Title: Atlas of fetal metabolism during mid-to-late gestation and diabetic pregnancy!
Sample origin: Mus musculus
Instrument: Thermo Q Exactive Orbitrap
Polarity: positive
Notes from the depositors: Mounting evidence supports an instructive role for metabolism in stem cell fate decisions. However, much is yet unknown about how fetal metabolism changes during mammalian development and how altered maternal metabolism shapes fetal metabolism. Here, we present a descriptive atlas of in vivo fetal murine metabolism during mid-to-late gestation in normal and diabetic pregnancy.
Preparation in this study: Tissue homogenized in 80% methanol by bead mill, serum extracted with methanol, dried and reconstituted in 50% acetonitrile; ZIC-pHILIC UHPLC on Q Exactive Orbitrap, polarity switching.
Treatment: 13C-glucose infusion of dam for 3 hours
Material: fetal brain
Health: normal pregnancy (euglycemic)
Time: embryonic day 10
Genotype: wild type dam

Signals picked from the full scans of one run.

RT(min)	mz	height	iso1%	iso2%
15.94	536.8619	5.0e3	-	-
15.94	185.1536	4.4e3	-	-
15.94	206.1389	3.6e3	-	-
16.00	250.0505	8.0e4	7	8
16.00	212.0151	4.5e4	8	-
16.00	378.8735	8.6e3	-	-
16.00	306.9277	7.9e3	-	-
16.00	266.9142	6.8e3	-	-
16.00	222.9207	6.5e3	-	-
16.00	144.0428	5.5e3	-	-
16.00	180.9039	4.8e3	-	-
16.00	419.8918	4.7e3	-	-
16.00	160.9012	4.7e3	-	-
16.00	198.0968	4.5e3	-	-
16.00	164.9204	4.3e3	-	-
16.00	118.0908	4.2e3	-	-
16.00	238.8981	3.7e3	-	-
16.00	117.0912	3.6e3	-	-
16.06	212.0122	4.9e4	8	-
16.06	126.0526	1.8e4	-	-
16.06	212.0748	8.2e3	-	-
16.06	524.8564	7.4e3	-	-
16.06	284.8667	6.6e3	-	-
16.06	458.8850	5.5e3	-	-
16.06	462.8568	4.8e3	-	-
16.06	250.1797	4.1e3	-	-
16.11	422.8640	1.3e4	-	-
16.11	159.9955	9.1e3	-	-
16.11	121.9731	8.0e3	-	-
16.11	153.0505	3.7e3	-	-
16.18	186.9439	9.4e4	13	14
16.18	164.9299	3.6e4	-	-
16.18	406.8866	1.5e4	-	-
16.18	262.9376	9.7e3	-	-
16.18	146.9254	7.7e3	-	-
16.18	188.0270	5.7e3	-	-
16.24	202.9215	1.0e5	-	-
16.24	226.9361	7.2e4	11	13
16.24	268.8928	5.7e4	-	-
16.24	140.9713	4.8e4	-	-
16.24	218.9484	2.6e4	-	-
16.24	362.8970	1.8e4	-	-
16.24	186.9117	1.8e4	-	-
16.24	296.0508	1.6e4	-	-
16.24	328.9094	1.1e4	-	-
16.24	362.0224	1.1e4	-	-
16.24	340.0406	1.0e4	-	-
16.24	284.9195	9.2e3	-	-
16.24	384.8787	7.8e3	-	-
16.24	204.9224	7.3e3	-	-
16.24	212.0500	6.8e3	-	-
16.24	280.9109	6.8e3	-	-
16.24	264.9330	6.3e3	-	-
16.24	490.8688	5.5e3	-	-
16.24	244.9021	4.6e3	-	-
16.24	100.0397	4.3e3	-	-
16.24	608.8393	4.3e3	-	-
16.24	177.0857	4.1e3	-	-
16.29	292.9076	5.4e4	12	-
16.29	358.8792	3.3e4	-	-
16.29	206.9431	3.3e4	-	-
16.29	308.8852	2.9e4	-	-
16.29	180.9637	2.7e4	-	-
16.29	250.9326	2.3e4	-	-
16.29	374.8565	1.9e4	-	-
16.29	226.9040	1.7e4	-	-
16.29	266.8963	1.0e4	-	-
16.29	402.0150	9.2e3	-	-
16.29	424.0226	6.6e3	-	-
16.29	528.8286	6.5e3	-	-
16.29	352.8752	5.6e3	-	-
16.35	484.8944	3.9e4	-	-
16.35	398.8717	2.7e4	-	-
16.35	312.9066	2.4e4	-	-
16.35	464.8433	2.3e4	-	-
16.35	378.8785	1.6e4	-	-
16.35	356.8965	1.6e4	-	-
16.35	530.8138	1.5e4	-	-
16.35	414.8488	1.3e4	-	-
16.35	570.8083	1.2e4	-	-
16.35	546.7912	9.8e3	-	-
16.35	480.8195	7.8e3	-	-
16.35	356.8552	5.4e3	-	-
16.41	213.0940	1.8e4	-	-
16.41	444.8503	1.2e4	-	-
16.41	286.9278	9.4e3	-	-
16.41	506.8504	8.5e3	-	-
16.41	157.0858	5.3e3	-	-
16.47	854.2938	8.8e3	-	-
16.47	591.3565	6.9e3	-	-
16.47	342.1692	5.9e3	-	-
16.53	663.8462	5.3e4	13	-
16.53	676.8099	4.9e4	-	-
16.53	128.9914	4.8e4	-	-
16.53	769.8103	4.3e4	-	-
16.53	789.8199	3.9e4	-	-
16.53	822.7924	3.9e4	-	-
16.53	601.8459	3.6e4	-	-
16.53	698.7927	2.9e4	-	-
16.53	579.8642	2.5e4	-	-
